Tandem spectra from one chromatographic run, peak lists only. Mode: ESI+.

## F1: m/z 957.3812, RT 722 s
strong (>30%): 226.9508 295.1500
medium (5-30%): 158.9639 166.1291 179.0734 227.9571 291.1309 293.1404 294.1415 294.9373 295.0855 296.1478 297.1256 298.9772 685.4488 686.4370
weak (<5%): 87.0517 164.1134 299.1122 430.9030 431.2041 671.1964

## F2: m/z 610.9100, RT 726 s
strong (>30%): 135.0081 200.9550 226.9549 270.9813
medium (5-30%): 123.0514 132.9907 158.9667 181.0851 205.0472 237.1107 251.1262 268.9632 269.9902 271.9828 283.2733 294.9411 336.9305 341.0198 406.9570 474.9517 609.3120 609.3658

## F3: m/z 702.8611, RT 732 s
strong (>30%): 226.9683
medium (5-30%): 123.0527 158.9798 191.0822 263.1823 301.0791 343.2007 362.9428 417.2939 430.9407 433.0358
weak (<5%): 201.0598 209.0957 214.9631 298.9956 311.1311 333.1882 369.8978 374.2627 434.0656 461.3182 499.3441

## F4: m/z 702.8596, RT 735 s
strong (>30%): 226.9729
medium (5-30%): 90.9875 139.0869 158.9826 191.1499 197.1081 228.9825 252.2116 255.1796 257.1593 294.2214 362.9566 614.2544
weak (<5%): 165.0462 191.0836 215.0393 227.9752 233.2021 294.9653 384.1035 407.2339 433.2769

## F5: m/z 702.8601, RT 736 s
strong (>30%): 226.9769
medium (5-30%): 121.0503 147.0050 158.9850 164.0957 175.0624 183.0841 195.1204 227.0916 228.1031 228.2253 294.9710 297.0052 297.0334 298.0600 362.9584 430.9601 642.6008
weak (<5%): 173.0414 213.1378 333.1627 397.2690

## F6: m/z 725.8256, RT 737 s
strong (>30%): 685.5176 686.5209
medium (5-30%): 157.1477 226.9743 253.1333 271.0113 295.1918 447.3485 687.5269
weak (<5%): 103.0893 186.1490 215.1750 255.1962 273.2162 299.0053 322.2566 360.2797 409.3095 637.4727 663.5352 685.4067 687.4736

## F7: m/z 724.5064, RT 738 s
strong (>30%): 685.5163 686.5173
medium (5-30%): 226.9800 233.2031 271.0021 563.4373 687.5122
weak (<5%): 197.1339 221.1441 264.1985 294.7089 345.2239 381.2439 383.2097 383.3105 413.2393 447.3161 453.2638 454.1126 588.2808 721.4064 722.6188

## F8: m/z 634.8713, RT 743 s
strong (>30%): 158.9935 226.9891
medium (5-30%): 123.0663 162.0730 241.0658 297.0394 311.3419
weak (<5%): 179.1109 195.1383 197.1109 228.0024 271.1911 295.1751 319.1327 329.2108 404.3766 496.2985

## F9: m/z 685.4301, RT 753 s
strong (>30%): 122.0982 123.0776 133.0246 159.0088 191.1234 195.1507 202.1098 208.1539 212.1513 227.0046 237.1723 253.2006 255.0151 269.2022 296.9604 311.2192 321.3310 343.0919 349.2458 415.3506 481.3811 616.4522

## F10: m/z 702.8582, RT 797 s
strong (>30%): 226.9514
medium (5-30%): 158.9635 294.9358 362.9241 430.9112
weak (<5%): 90.9811 227.9529 363.9278

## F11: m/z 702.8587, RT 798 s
strong (>30%): 226.9514
medium (5-30%): 158.9651 362.9240 430.9140
weak (<5%): 90.9829 294.9456

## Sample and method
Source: Mus musculus
Mass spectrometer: maXis 4G
Study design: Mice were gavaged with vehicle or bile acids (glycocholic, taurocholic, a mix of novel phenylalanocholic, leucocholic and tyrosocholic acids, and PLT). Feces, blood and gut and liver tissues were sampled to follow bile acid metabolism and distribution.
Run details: extract: methanol-water (7:3); time: time point 1; material: feces; treatment: glycocholic acid gavage
Title: Bile acids gavage experiment
Tags: bile acids, mice
